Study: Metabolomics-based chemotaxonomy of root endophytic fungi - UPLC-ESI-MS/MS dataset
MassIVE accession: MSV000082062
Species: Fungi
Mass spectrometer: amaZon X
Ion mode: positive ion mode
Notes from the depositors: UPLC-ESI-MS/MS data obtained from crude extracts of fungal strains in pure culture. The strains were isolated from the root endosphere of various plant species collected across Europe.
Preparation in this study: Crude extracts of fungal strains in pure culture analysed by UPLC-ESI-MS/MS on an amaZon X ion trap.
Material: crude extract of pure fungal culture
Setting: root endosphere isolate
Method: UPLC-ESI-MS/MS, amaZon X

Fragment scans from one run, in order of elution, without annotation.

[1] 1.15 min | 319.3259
164.990 5
173.147 6
180.965 5
187.207 5
189.960 4
201.106 13
205.141 6
216.992 13
218.122 3
218.990 5
231.048 21
232.045 4
233.018 6
239.022 3
243.013 6
248.772 4
249.867 3
255.050 9
257.175 28
257.280 5
260.115 3
261.148 3
265.034 10
266.094 5
267.006 18
273.084 5
277.928 5
283.079 86
284.043 21
284.161 6
285.254 7
300.296 4
301.086 100
301.197 15
302.025 23
302.309 7

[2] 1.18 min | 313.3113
109.094 20
123.147 40
134.927 5
136.053 22
137.146 15
143.084 4
145.175 9
155.927 7
172.084 11
173.084 9
194.178 61
213.053 21
215.116 56
219.178 16
222.959 9
227.022 10
229.241 4
253.966 7
255.929 17
257.085 44
257.308 7
258.178 14
261.022 26
267.176 5
269.116 17
272.210 16
277.959 8
279.178 8
283.145 6
285.053 8
293.062 26
293.246 14
294.147 21
295.253 100
296.116 11
297.177 6

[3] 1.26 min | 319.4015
109.084 3
138.986 3
149.938 8
156.991 5
160.053 7
161.928 9
174.928 6
176.959 4
181.046 4
186.978 14
188.115 4
188.960 3
229.022 6
230.810 11
231.032 31
232.058 11
241.084 7
251.053 5
257.114 11
257.275 16
258.203 7
265.111 14
267.078 11
267.968 3
269.896 7
275.053 3
278.897 5
283.146 76
284.134 9
286.115 3
287.022 8
290.062 5
300.155 10
301.143 100
302.026 24
307.022 3

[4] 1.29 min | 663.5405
281.053 3
330.241 3
335.161 6
336.071 9
450.210 3
495.242 28
496.214 11
497.118 6
521.336 4
529.712 3
543.960 3
549.244 10
551.295 84
551.928 8
552.252 26
553.051 8
570.084 10
572.116 4
599.244 5
600.926 5
601.336 3
602.966 3
607.332 100
608.315 37
608.625 4
615.992 4
616.710 4
617.116 4
617.979 3
631.184 8
633.866 3
645.054 4
645.336 13
646.023 3
646.774 4
647.370 3

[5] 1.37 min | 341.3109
109.017 55
111.147 52
121.052 30
125.147 18
133.114 11
135.101 18
165.117 97
169.147 73
172.080 50
193.208 20
205.241 55
226.926 20
231.049 9
233.772 45
240.801 19
241.094 9
247.271 20
248.163 88
265.142 13
266.210 41
268.897 32
270.022 53
277.172 7
282.148 80
282.334 61
285.147 71
286.116 53
296.239 11
297.677 24
305.116 27
312.303 33
321.241 53
321.985 31
322.928 100
323.122 89
323.990 82

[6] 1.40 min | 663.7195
254.084 2
331.147 2
334.048 3
336.158 6
362.990 3
366.241 2
378.085 2
382.036 4
439.011 4
444.742 3
449.228 3
465.116 2
473.022 2
484.774 2
495.233 24
496.282 13
497.226 3
549.459 4
551.262 99
552.306 41
553.266 4
572.034 4
583.553 2
586.053 2
599.897 3
601.835 4
605.680 3
607.306 100
608.258 21
609.256 10
616.678 4
626.938 9
628.866 2
645.842 4
648.365 3
661.093 2

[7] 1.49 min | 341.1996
102.054 8
103.134 11
109.080 31
111.148 21
123.157 40
129.116 17
139.020 7
141.085 10
149.116 34
163.084 15
167.178 20
174.991 10
185.198 14
187.022 14
187.866 13
193.019 17
209.022 47
210.865 21
239.085 7
243.897 14
247.178 100
255.239 10
261.729 10
265.209 60
266.210 42
282.240 13
285.116 23
286.147 10
297.074 45
304.303 19
314.242 15
322.238 49
323.299 28
324.050 25
325.078 55
330.866 10

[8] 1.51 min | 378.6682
117.143 16
130.928 24
140.979 22
143.179 16
145.192 25
155.044 25
157.046 56
158.069 22
159.116 73
171.077 54
172.192 23
173.177 56
181.096 18
185.169 31
187.124 16
195.114 61
197.131 41
198.993 14
201.080 14
209.150 19
233.053 15
251.135 24
252.162 29
253.158 100
254.147 14
255.245 30
271.272 14
293.061 42
295.102 18
309.222 38
311.148 21
332.897 17
334.000 48
337.060 28
341.928 18
362.103 16

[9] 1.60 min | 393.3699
150.084 9
166.959 11
169.085 10
170.959 22
185.116 9
195.022 12
212.209 12
213.072 22
224.997 11
226.053 19
241.085 12
251.133 27
257.303 9
265.178 9
268.173 100
269.170 61
270.177 11
279.186 17
283.178 32
293.032 8
293.329 19
299.178 18
303.241 11
309.209 20
320.116 9
331.303 13
332.117 9
335.168 38
349.135 14
352.244 8
374.710 13
375.104 16
376.217 46
377.389 32
379.960 16
390.428 9

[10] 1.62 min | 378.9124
129.022 18
145.078 27
147.035 24
154.974 24
155.964 33
157.085 31
159.055 100
171.161 90
172.062 20
185.160 55
195.130 50
197.092 69
199.025 24
227.172 23
239.042 37
251.137 25
252.097 41
253.104 57
254.095 36
255.142 21
267.132 37
269.049 22
293.229 29
295.197 34
298.162 29
309.133 51
316.178 36
331.178 21
332.196 43
334.070 44
354.033 21
356.279 37
356.872 22
359.016 31
362.272 18
374.813 19

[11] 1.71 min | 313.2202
117.017 7
121.113 58
135.084 59
139.084 29
140.936 31
161.084 66
163.146 25
172.185 100
177.085 66
183.053 48
197.022 36
209.082 11
219.083 11
220.960 46
227.147 73
237.021 13
239.140 14
253.241 99
258.272 37
267.084 56
269.798 10
271.116 51
293.803 53
293.996 58
294.960 35
296.154 79
296.347 6
311.302 16

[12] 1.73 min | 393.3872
122.022 21
149.084 10
169.053 8
199.054 12
207.084 8
210.930 12
225.022 12
226.052 8
239.053 10
247.084 11
251.148 66
252.084 19
253.052 39
263.022 11
266.038 19
267.071 20
267.287 7
268.075 100
269.114 53
281.230 9
293.129 12
293.276 11
307.314 13
335.204 30
335.333 7
339.116 11
345.303 18
349.202 33
368.959 8
370.256 16
374.098 47
374.340 7
375.250 28
376.260 85
377.261 13
389.993 8

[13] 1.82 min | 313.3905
109.105 83
123.096 75
124.147 100
131.053 18
133.084 30
136.990 10
139.084 17
142.991 20
155.957 23
163.115 25
179.085 50
188.772 53
199.772 57
209.115 25
227.147 48
227.991 36
229.241 29
234.959 29
237.240 31
239.302 26
241.958 17
249.959 39
250.928 21
257.137 60
267.166 40
269.141 6
277.146 13
279.053 28
286.178 67
289.114 12
291.205 8
294.897 33
295.334 36
296.085 25
296.276 36
297.199 99

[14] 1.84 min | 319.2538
138.991 3
149.991 4
159.159 4
175.053 3
177.053 3
186.930 5
189.098 4
202.943 6
205.024 4
211.169 6
213.022 7
215.147 2
216.953 6
228.975 6
230.179 5
231.017 33
234.928 2
237.960 2
238.959 4
248.997 17
255.059 8
257.078 10
265.059 8
267.110 3
272.335 2
283.076 67
284.079 6
290.207 4
299.150 2
300.226 7
301.087 100
301.965 10
302.152 12
308.959 6
309.192 3
315.866 2

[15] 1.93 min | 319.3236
106.990 4
109.049 4
123.116 6
151.084 5
155.835 14
160.200 6
177.034 3
181.053 8
188.990 3
192.991 9
200.993 4
204.240 4
211.084 11
212.053 4
214.991 7
217.057 8
220.970 11
231.016 55
237.022 11
249.018 15
249.100 4
255.114 2
256.866 3
257.104 5
261.052 3
265.241 4
267.037 25
268.303 4
272.022 4
283.078 100
284.105 23
289.052 2
290.052 9
300.127 10
301.054 94
302.045 21

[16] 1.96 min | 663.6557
253.834 4
288.928 5
308.148 4
327.116 4
335.053 4
335.278 4
336.054 14
343.178 4
349.897 4
494.210 4
495.241 24
496.293 34
549.331 14
551.224 66
551.462 8
552.236 28
552.380 7
552.739 11
553.194 5
563.522 5
582.740 4
583.056 5
595.111 5
600.074 13
602.096 7
607.259 100
607.494 5
608.038 3
608.404 30
609.191 8
617.022 4
618.104 6
631.836 4
632.959 3
645.925 4
654.147 3

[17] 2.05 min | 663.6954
209.147 5
336.108 8
352.022 4
383.119 6
467.304 9
484.053 5
494.704 11
495.226 37
496.125 8
538.835 6
541.782 4
549.368 28
550.242 14
551.278 70
551.689 5
551.994 8
552.256 56
552.453 7
562.741 12
563.241 6
572.991 8
590.490 6
600.136 6
601.806 4
603.242 7
604.960 11
607.323 100
608.306 35
608.433 10
609.178 4
611.803 4
644.210 5
645.169 6
654.460 8
655.464 5
661.585 12

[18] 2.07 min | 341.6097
109.080 7
111.104 59
117.116 40
135.053 18
151.146 7
153.147 17
170.115 9
178.053 13
212.209 19
243.112 57
249.053 13
251.146 16
267.272 37
269.173 5
279.886 2
285.189 100
298.017 3
307.209 18
310.928 63
311.261 9
314.053 14
314.310 13
315.678 22
318.861 3
323.177 12
325.174 3
327.083 6
329.833 7
337.959 16
339.116 38

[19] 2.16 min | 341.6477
104.116 100
108.959 26
121.084 16
162.147 31
167.210 20
186.991 23
207.053 67
220.239 14
229.115 31
230.085 26
231.068 58
234.741 20
238.084 69
252.990 16
253.216 19
262.115 20
265.208 9
271.958 7
272.148 39
281.802 11
285.329 29
295.209 61
301.803 51
312.021 16
312.248 16
318.928 24
321.048 5
321.336 16
321.958 8
322.297 29
322.925 19
323.157 13
323.378 21
325.280 59
326.239 9
331.928 36

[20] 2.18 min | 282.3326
109.146 5
111.084 7
121.125 23
133.083 8
134.906 23
135.180 15
139.084 9
149.174 4
151.174 21
153.084 6
156.178 6
157.146 10
159.053 14
163.115 9
165.033 7
167.066 7
169.087 3
177.114 6
178.022 7
178.218 4
179.928 12
181.059 33
191.147 10
203.240 18
209.115 11
241.116 5
245.156 31
246.177 6
247.128 100
248.022 12
252.802 11
262.922 30
263.134 67
264.116 19
265.264 39
266.202 17

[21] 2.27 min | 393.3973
148.962 64
173.053 21
180.142 22
180.991 30
194.928 17
196.928 16
212.209 29
218.178 19
220.928 19
227.209 26
232.959 19
242.835 35
244.959 26
251.026 59
251.227 21
267.152 50
268.144 77
269.164 100
277.239 17
295.309 15
305.178 30
317.778 33
328.938 18
335.147 22
365.994 22
371.147 31
374.115 18
374.312 15
374.866 17
375.056 33
375.323 66
376.081 28
376.286 58
377.143 56
379.053 49
391.716 51

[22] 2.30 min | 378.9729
117.067 12
133.138 17
142.072 29
145.021 14
155.010 27
157.035 26
159.108 58
160.052 18
161.147 25
171.059 57
187.053 20
209.083 36
211.023 14
211.222 14
213.098 17
214.115 24
239.991 17
250.998 25
251.142 13
252.275 25
253.221 100
255.104 21
263.928 15
264.960 18
279.209 24
309.224 58
309.343 15
310.188 32
334.083 28
336.400 15
337.230 12
357.084 34
360.084 17
361.272 24
368.141 20
374.459 33

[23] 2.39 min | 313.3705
105.084 12
109.085 61
117.111 4
123.052 6
149.146 14
150.991 14
151.182 20
153.147 36
156.116 6
157.959 25
181.085 11
187.010 39
211.863 12
214.209 18
215.133 67
219.209 18
221.178 26
227.084 50
228.147 29
234.022 15
238.995 92
240.084 15
251.178 29
255.867 20
256.123 16
257.210 31
258.209 12
277.147 49
279.112 5
285.990 31
293.986 4
294.274 13
295.091 26
296.323 100
297.079 5
310.686 38

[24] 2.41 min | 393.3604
131.989 12
145.045 15
172.115 10
173.053 19
174.037 20
202.928 8
221.897 8
224.053 8
236.053 10
239.989 28
245.877 13
250.117 11
251.141 25
253.084 12
262.147 12
267.177 23
268.123 100
269.210 45
292.930 8
293.146 10
311.087 10
314.335 11
322.116 8
323.328 10
325.084 8
349.171 14
354.211 10
366.272 8
369.776 12
371.179 11
373.799 15
375.201 26
376.168 20
376.358 8
377.138 12
378.207 10

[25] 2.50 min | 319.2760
113.103 8
123.991 2
175.053 4
177.053 7
180.970 11
187.115 7
205.011 6
215.959 6
217.094 7
219.051 3
221.991 2
229.084 4
230.999 25
232.003 6
240.959 3
245.084 3
247.053 3
248.995 9
251.178 4
255.002 4
257.022 3
260.053 3
265.034 19
266.022 7
275.115 7
283.085 78
283.920 12
284.138 8
288.054 8
292.709 9
298.907 9
299.299 11
301.115 100
302.160 19
303.865 7
307.959 2

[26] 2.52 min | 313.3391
109.042 59
123.119 100
137.104 53
145.052 26
151.053 60
155.834 48
171.179 9
179.146 32
200.030 37
203.084 46
204.866 52
211.184 46
212.115 18
219.146 24
224.991 58
227.178 70
237.022 12
244.023 93
254.115 63
259.022 53
266.130 68
268.031 66
269.240 53
271.116 23
278.084 27
283.223 65
283.991 63
286.083 19
294.053 28
294.990 67
295.195 18
296.303 33
296.727 70
297.014 92
301.085 23
302.708 15

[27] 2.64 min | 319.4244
106.991 4
131.053 5
152.147 5
161.928 3
165.028 8
177.084 6
180.865 4
187.064 6
201.178 5
205.897 6
207.991 8
210.021 3
212.990 4
215.959 5
217.093 5
218.877 8
226.959 6
231.033 36
231.237 6
233.019 7
250.022 3
255.056 4
257.064 25
262.116 4
265.056 18
266.052 15
267.044 18
268.041 7
273.053 4
283.056 75
284.022 3
285.116 6
289.027 5
300.211 7
301.107 100
301.997 15

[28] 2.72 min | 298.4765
109.001 2
161.053 1
173.084 1
179.959 4
201.159 18
219.031 3
240.947 1
245.084 2
262.083 11
262.313 1
268.959 5
278.901 2
279.275 4
280.166 100
281.176 22

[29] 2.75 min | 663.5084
382.334 4
383.067 5
420.245 4
426.180 6
484.272 3
495.265 31
496.200 19
535.897 4
536.974 7
549.270 5
550.102 6
551.305 90
552.232 34
552.406 5
552.614 4
553.434 4
582.179 8
588.116 4
598.759 9
599.334 4
601.184 7
607.248 100
607.495 5
608.006 5
608.260 49
609.834 5
617.961 5
618.459 4
622.660 4
625.960 4
628.293 4
636.620 3
640.391 5
643.715 5
644.013 6
647.275 3

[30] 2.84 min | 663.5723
235.991 4
328.003 6
364.053 6
392.366 7
438.741 5
461.366 4
477.803 6
482.897 4
495.209 21
496.176 32
496.404 7
511.023 5
511.961 4
513.053 5
550.428 5
551.255 100
552.318 42
553.207 5
571.804 6
574.991 6
593.522 8
598.999 5
601.829 5
607.277 81
607.517 22
608.241 26
616.122 14
616.382 7
621.328 7
626.051 6
638.317 9
643.611 11
645.990 5
654.323 5
657.397 11
661.022 5

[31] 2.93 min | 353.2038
150.117 2
164.959 9
185.084 13
197.022 10
205.178 5
206.084 7
214.835 5
229.803 4
235.991 6
236.771 7
238.832 2
247.021 2
251.775 4
252.959 5
267.829 2
284.847 3
285.104 2
292.992 13
293.250 16
293.991 7
296.052 3
306.990 5
309.084 3
313.241 22
313.930 2
316.844 7
317.009 12
318.082 3
320.178 13
324.866 8
334.063 32
334.949 100
336.032 24
340.813 17
348.804 4
351.678 1

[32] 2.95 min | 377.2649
123.084 12
130.022 9
159.007 23
171.006 36
173.147 13
197.007 22
198.209 12
209.116 11
211.017 17
225.116 21
237.142 9
249.121 47
251.133 100
251.258 15
252.150 11
253.132 26
262.147 18
264.996 11
269.147 14
275.240 12
276.053 9
279.273 13
289.994 13
293.113 17
293.300 13
297.993 9
306.117 10
313.085 10
316.084 12
341.250 16
344.991 9
358.866 12
359.211 25
359.842 11
360.391 8
361.254 24

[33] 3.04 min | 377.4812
142.116 14
144.990 15
155.089 15
157.116 12
159.081 12
171.109 56
173.053 14
193.053 12
197.104 10
202.022 26
207.959 26
212.116 22
221.022 18
233.084 10
249.147 21
251.101 100
252.115 12
253.227 44
275.897 16
277.959 11
293.145 19
298.272 17
303.272 9
308.209 16
309.241 32
315.865 14
318.242 35
321.147 16
332.034 15
333.116 12
353.772 10
354.740 10
357.983 31
358.302 9
359.283 11
360.834 15

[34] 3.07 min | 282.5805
109.077 11
111.020 3
132.959 13
135.053 5
144.053 4
149.006 9
151.178 7
153.053 8
157.114 8
163.896 8
165.012 26
167.147 5
170.022 6
171.147 6
175.053 5
177.178 14
181.053 11
182.053 14
183.114 4
184.178 7
197.146 2
198.178 8
199.121 3
200.960 3
212.973 11
224.959 2
227.178 4
233.022 19
239.135 4
247.044 18
247.232 18
248.214 21
263.135 8
264.768 4
265.167 100
266.303 5

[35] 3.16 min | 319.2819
161.084 2
161.958 3
174.803 4
175.119 3
187.030 9
188.897 2
189.119 6
189.928 7
192.959 10
204.022 6
211.115 8
215.052 2
216.915 8
231.044 18
232.043 22
249.900 9
250.959 2
252.989 2
257.058 13
260.962 2
262.053 3
265.066 32
266.981 8
267.926 15
277.208 2
283.090 83
284.180 5
287.085 6
288.147 6
293.344 11
299.127 4
300.178 7
301.082 100
301.346 18
301.871 4
302.132 15

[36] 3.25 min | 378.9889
157.038 21
158.998 95
159.113 29
160.084 33
171.095 90
189.022 48
195.147 54
199.076 82
200.147 26
201.147 21
213.022 57
219.116 26
222.021 24
239.052 29
251.074 27
252.145 64
253.211 44
266.178 27
279.209 36
281.146 32
283.333 23
294.057 57
295.147 53
297.084 72
297.958 24
307.241 59
309.204 28
315.958 31
331.923 26
343.240 24
359.120 100
359.686 70
359.991 38
361.231 30
362.018 88
363.115 25

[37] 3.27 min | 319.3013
133.112 10
137.083 2
161.836 8
162.125 4
165.022 5
186.991 8
188.959 11
198.928 6
202.990 6
205.147 8
214.866 10
215.066 3
215.959 8
216.994 18
217.928 3
218.184 3
219.022 5
227.053 5
230.982 28
232.022 7
233.052 2
243.177 2
249.040 24
257.237 7
258.147 4
264.834 5
265.134 8
266.115 3
267.001 4
268.115 3
272.053 5
283.051 63
284.057 20
300.124 7
301.072 100

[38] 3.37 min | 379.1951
117.116 73
142.996 29
154.115 18
159.040 73
171.110 100
173.178 21
190.241 20
195.178 18
198.085 31
213.048 27
215.035 49
223.053 35
225.188 39
234.865 37
237.120 24
239.085 26
241.022 18
252.209 36
253.160 24
271.303 22
282.303 17
282.990 16
283.182 28
293.241 52
295.188 51
309.116 36
310.210 19
321.147 42
334.157 24
336.116 23
356.210 27
357.067 48
357.959 41
358.772 28
362.084 19
362.408 37

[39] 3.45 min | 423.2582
127.022 14
157.020 8
196.207 7
215.146 7
217.990 7
226.125 11
236.928 30
240.021 19
267.178 34
267.959 24
277.084 17
296.928 14
301.958 8
316.053 8
317.091 18
336.834 15
348.053 24
348.961 58
353.044 39
359.083 71
359.928 31
360.834 46
377.161 15
378.084 13
379.071 100
381.928 15
382.214 15
387.406 38
395.177 8
401.022 41
403.772 48
405.084 23
405.374 10
406.491 20
407.241 57
421.741 72

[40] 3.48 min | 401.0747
133.070 72
144.925 25
146.990 28
170.959 23
176.973 32
177.142 26
184.085 24
195.053 25
208.022 17
214.960 31
232.898 39
235.022 27
249.241 18
251.045 38
279.054 44
286.116 35
286.897 18
295.111 35
313.112 55
316.241 20
328.055 20
338.990 25
345.210 16
351.178 25
355.874 20
356.906 47
357.214 57
364.735 43
366.678 51
374.897 30
377.414 18
383.151 100
383.355 30
384.253 26
385.272 28
399.289 69
